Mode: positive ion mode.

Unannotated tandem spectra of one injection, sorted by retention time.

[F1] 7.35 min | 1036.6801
199.1874 259
201.1304 224
227.1835 362
324.2245 272
328.1978 251
352.2217 999
353.2272 208
441.2856 310
465.3087 617
685.4667 221

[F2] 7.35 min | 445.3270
91.0590 444
93.0733 649
105.0751 999
117.0757 441
119.0896 600
131.0904 516
143.0901 577
145.1071 865
159.1240 414
169.1047 406

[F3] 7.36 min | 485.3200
106.0755 999
153.0820 874
161.1408 687
258.1785 707
278.9048 874
319.1572 895
365.1629 853
416.8409 687
443.2068 749
443.8231 666

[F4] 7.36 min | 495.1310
252.9637 90
292.9844 257
293.9906 120
305.9912 263
320.0096 92
334.0252 137
348.0376 95
390.0883 999
391.0929 213
392.0860 118

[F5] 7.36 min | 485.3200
87.1008 518
91.0582 999
95.0903 481
165.0725 419
199.1638 493
225.0977 789
273.0295 419
321.3353 456
430.6530 654
456.0961 506

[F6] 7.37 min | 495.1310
252.9615 84
292.9831 215
293.9889 106
305.9929 256
320.0082 81
334.0244 110
348.0390 63
390.0885 999
391.0921 170
392.0895 103

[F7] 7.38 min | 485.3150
84.0472 274
85.0146 289
105.0747 437
119.0928 459
196.1377 370
261.8185 333
318.3224 570
416.8602 333
417.1207 340
441.3286 999

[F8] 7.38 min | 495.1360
291.9768 71
292.9833 238
293.9898 106
305.9918 269
320.0086 80
334.0237 130
348.0397 80
390.0883 999
391.0916 182
392.0865 119

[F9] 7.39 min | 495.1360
291.9759 76
292.9840 238
293.9895 101
305.9922 295
320.0068 86
334.0229 130
348.0381 76
390.0883 999
391.0905 214
392.0861 123

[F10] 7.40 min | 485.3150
84.0494 957
105.0723 500
133.1100 999
136.1243 818
165.0728 624
252.1926 805
254.2059 555
270.2428 541
382.4170 513
441.3338 666

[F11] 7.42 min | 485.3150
84.0495 445
95.0927 479
102.0606 411
133.0966 302
170.1263 369
249.1421 361
281.1469 344
408.7895 529
440.1106 999
485.3167 873

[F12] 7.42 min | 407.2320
121.0691 271
133.0918 359
194.0004 172
217.1283 516
222.9501 234
292.9835 201
320.0033 168
334.0336 168
348.0515 179
407.2285 999

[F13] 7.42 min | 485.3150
84.0472 999
91.0577 340
95.0498 215
102.0616 287
132.0916 248
207.1933 699
221.1307 281
306.0104 229
457.1360 352
467.1259 242

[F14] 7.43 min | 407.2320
113.0197 258
169.9787 129
206.0339 187
217.1314 504
222.9582 185
292.9873 220
293.9731 102
319.9864 180
390.0851 253
407.2306 999

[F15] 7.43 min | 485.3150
86.1037 999
87.0473 353
119.0880 364
162.1289 707
305.2394 488
306.1216 572
313.2050 405
442.3146 468
457.1277 717
485.3207 551

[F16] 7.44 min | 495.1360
291.9750 89
292.9833 273
293.9873 134
305.9914 291
320.0075 80
334.0236 159
348.0384 97
390.0869 999
391.0902 217
392.0846 131

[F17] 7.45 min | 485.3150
84.0460 791
102.0640 636
131.0903 532
133.1104 454
145.1084 571
215.2433 999
263.9716 947
317.9794 428
429.1307 493
457.1256 947

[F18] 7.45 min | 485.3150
84.0481 313
86.1004 398
93.0767 166
102.0611 341
133.1033 398
184.0744 158
266.2498 414
289.9023 166
359.0220 195
376.0555 999

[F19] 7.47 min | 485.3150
84.0440 529
84.0511 448
91.0600 685
122.0338 248
252.1881 242
254.9722 242
442.0942 333
457.1421 533
458.1381 353
485.3138 999

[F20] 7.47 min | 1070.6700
180.1086 757
261.1383 859
352.2584 976
362.1472 613
370.2693 752
465.3452 600
475.2349 999
483.3561 394
719.4193 905
1006.6736 369

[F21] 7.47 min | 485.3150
84.0498 999
84.1069 263
102.0577 280
143.0950 194
148.0591 434
167.0816 194
305.9955 245
339.2967 223
359.4200 245
390.0942 325

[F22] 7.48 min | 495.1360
291.9752 114
292.9829 340
293.9880 143
305.9913 324
320.0071 84
334.0225 190
348.0390 140
390.0867 999
391.0893 245
392.0843 155

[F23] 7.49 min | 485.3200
84.0496 636
86.1040 236
91.0573 454
102.0606 999
132.1008 324
155.0954 336
281.1185 265
390.0917 448
443.1136 318
485.3249 495

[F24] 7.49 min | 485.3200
56.0353 999
84.0486 337
85.0471 378
86.1031 296
102.0597 976
129.0725 563
154.1344 331
358.0212 197
410.7879 296
418.1408 523

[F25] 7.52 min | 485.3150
102.0554 736
105.0780 490
119.0414 608
132.1057 460
317.9881 409
364.0972 427
389.2005 454
390.0966 999
457.1104 781
457.1455 710

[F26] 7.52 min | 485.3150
91.0568 408
145.1052 530
165.0571 547
199.1581 443
217.9827 408
255.0939 530
352.4243 565
388.0584 669
440.1084 999
457.1291 886

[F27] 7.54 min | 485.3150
102.0606 687
119.1040 494
133.1025 698
185.1365 677
234.1469 677
265.2057 666
317.0072 516
457.1221 763
457.1458 623
485.3182 999

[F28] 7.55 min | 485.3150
95.0868 250
105.0744 318
133.1103 238
320.2368 326
340.9229 524
393.8354 443
432.1038 250
443.3303 999
457.1165 250
458.1298 335

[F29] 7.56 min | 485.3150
102.0565 455
107.0862 349
145.1084 382
207.0014 641
217.1395 268
348.0412 292
376.9315 268
414.0570 520
457.1246 999
458.1334 300

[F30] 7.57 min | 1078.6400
770.4518 34
1014.6352 999
1015.6406 452
1016.6413 75
1078.6378 135

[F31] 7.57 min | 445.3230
91.0583 662
93.0744 790
105.0742 999
107.0903 424
117.0742 430
119.0897 578
131.0906 544
145.1061 850
157.1054 465
197.1380 452

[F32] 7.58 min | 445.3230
91.0587 481
93.0733 432
105.0744 999
119.0896 669
131.0916 610
143.0912 514
145.1068 763
157.1074 569
183.1208 514
195.1231 515

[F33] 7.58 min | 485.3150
77.0423 819
157.1062 901
158.1109 688
167.0923 606
181.1283 622
358.0184 672
371.6917 737
448.0826 672
457.1321 704
485.3138 999

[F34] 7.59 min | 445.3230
91.0584 698
93.0740 659
105.0748 999
107.0910 667
131.0911 667
143.0905 623
145.1063 931
169.1061 702
183.1228 607
195.1232 521

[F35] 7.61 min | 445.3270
91.0589 685
93.0739 448
105.0737 999
107.0915 426
117.0740 416
119.0910 531
143.0911 425
145.1065 981
169.1074 421
183.1244 423

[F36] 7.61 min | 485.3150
95.0828 352
105.0779 614
133.1101 688
133.1266 557
179.0905 483
347.0791 377
390.0799 999
399.2900 410
425.8097 401
443.2153 377

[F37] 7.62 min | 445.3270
91.0582 592
93.0747 520
105.0741 999
117.0744 453
119.0911 621
131.0893 851
145.1069 965
159.1215 477
183.1238 519
185.1371 459

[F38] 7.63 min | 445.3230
91.0592 630
93.0755 516
105.0734 999
117.0750 477
119.0905 567
131.0921 603
143.0920 523
145.1070 859
157.1063 482
183.1241 545

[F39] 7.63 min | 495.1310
252.9608 61
291.9779 48
292.9835 283
293.9892 131
305.9908 219
334.0238 150
348.0387 90
390.0876 999
391.0895 180
392.0852 144

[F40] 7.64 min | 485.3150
68.0495 362
91.0597 480
133.1065 783
137.0503 333
148.0217 323
161.0952 343
278.8941 460
367.2807 362
467.3019 852
485.3188 999

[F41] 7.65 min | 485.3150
84.0480 403
91.0600 350
123.0873 283
128.0851 291
133.1066 999
133.1771 336
196.1165 693
208.1419 320
211.1610 313
485.3191 365

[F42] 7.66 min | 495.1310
252.9621 84
291.9764 68
292.9835 210
293.9954 57
305.9910 202
334.0239 151
348.0384 114
390.0883 999
391.0908 149
392.0835 71

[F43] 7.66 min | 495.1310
252.9635 101
291.9730 64
292.9827 275
293.9926 69
305.9923 216
320.0093 57
334.0231 179
390.0878 999
391.0923 213
392.0862 114

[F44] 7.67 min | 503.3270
149.0217 71
165.0570 77
213.1765 89
292.0012 125
324.2095 56
389.2569 600
390.0876 60
390.2623 134
485.3261 56
503.3311 999

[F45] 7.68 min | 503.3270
133.1102 57
172.0664 66
217.1598 68
319.2456 56
389.2596 495
390.2619 78
397.8458 59
459.3337 79
485.3224 124
503.3270 999

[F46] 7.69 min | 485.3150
84.0464 198
91.0557 565
102.0576 232
119.0892 261
133.1087 999
201.1223 203
285.2390 319
441.3288 217
443.0749 208
485.3220 290

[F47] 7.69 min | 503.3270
165.0555 94
195.0792 53
201.1316 109
309.0608 50
349.2695 62
360.0559 51
375.2073 60
389.2523 584
449.1476 57
503.3236 999

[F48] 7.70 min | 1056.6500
233.1386 640
261.1355 659
277.0956 356
338.2436 629
356.2495 317
360.2056 999
475.2334 570
485.2805 691
503.2873 562
616.3807 556

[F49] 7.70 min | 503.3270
81.0749 90
105.0763 84
133.0686 89
287.1854 186
317.0187 85
389.2549 575
390.2588 218
407.7997 84
426.8116 96
503.3253 999

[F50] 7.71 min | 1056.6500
233.1397 452
261.1346 780
277.0904 379
338.2422 592
356.2526 354
360.2080 999
467.2656 464
475.2292 487
485.2826 770
503.2844 460

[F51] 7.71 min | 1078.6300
770.4514 34
928.5921 39
1014.6346 999
1015.6357 447
1016.6375 62
1078.6373 153

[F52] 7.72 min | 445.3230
91.0598 729
93.0739 902
105.0740 999
119.0900 728
131.0901 664
143.0920 651
145.1060 958
157.1082 599
171.1218 592
181.1060 573

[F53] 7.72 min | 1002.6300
463.2657 22
594.3621 28
686.4632 43
707.4493 66
758.4520 57
759.4470 23
776.4585 29
889.5477 65
890.5497 30
1002.6357 999

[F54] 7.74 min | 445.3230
91.0592 621
93.0735 812
105.0743 999
119.0906 570
131.0896 927
133.1068 754
143.0903 678
145.1063 930
157.1070 585
183.1248 595

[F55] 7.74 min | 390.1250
166.9857 167
168.0002 774
219.0095 225
250.9852 247
262.1591 112
291.0023 378
292.9890 115
304.0115 180
376.1057 191
390.1204 999

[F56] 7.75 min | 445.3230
91.0580 648
93.0738 774
105.0748 999
107.0896 688
119.0916 505
131.0902 654
133.1064 592
145.1080 817
159.1203 501
183.1233 607

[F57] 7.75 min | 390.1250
124.0293 149
167.9993 836
219.0136 116
250.9827 307
262.1871 126
291.0031 331
304.0095 159
348.0709 132
376.1006 295
390.1247 999

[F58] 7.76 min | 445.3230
91.0574 689
105.0736 999
119.0898 738
131.0894 606
133.1059 744
143.0909 564
145.1063 809
159.1212 695
195.1227 549
197.1382 528

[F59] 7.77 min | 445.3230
91.0580 702
105.0740 999
119.0904 614
131.0902 630
143.0917 704
145.1064 648
157.1045 564
171.1224 457
183.1234 477
195.1219 658

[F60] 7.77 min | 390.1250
124.0289 208
136.0816 217
167.9979 822
207.0133 200
250.9779 395
262.1913 256
290.9987 523
304.0151 301
376.1137 531
390.1218 999
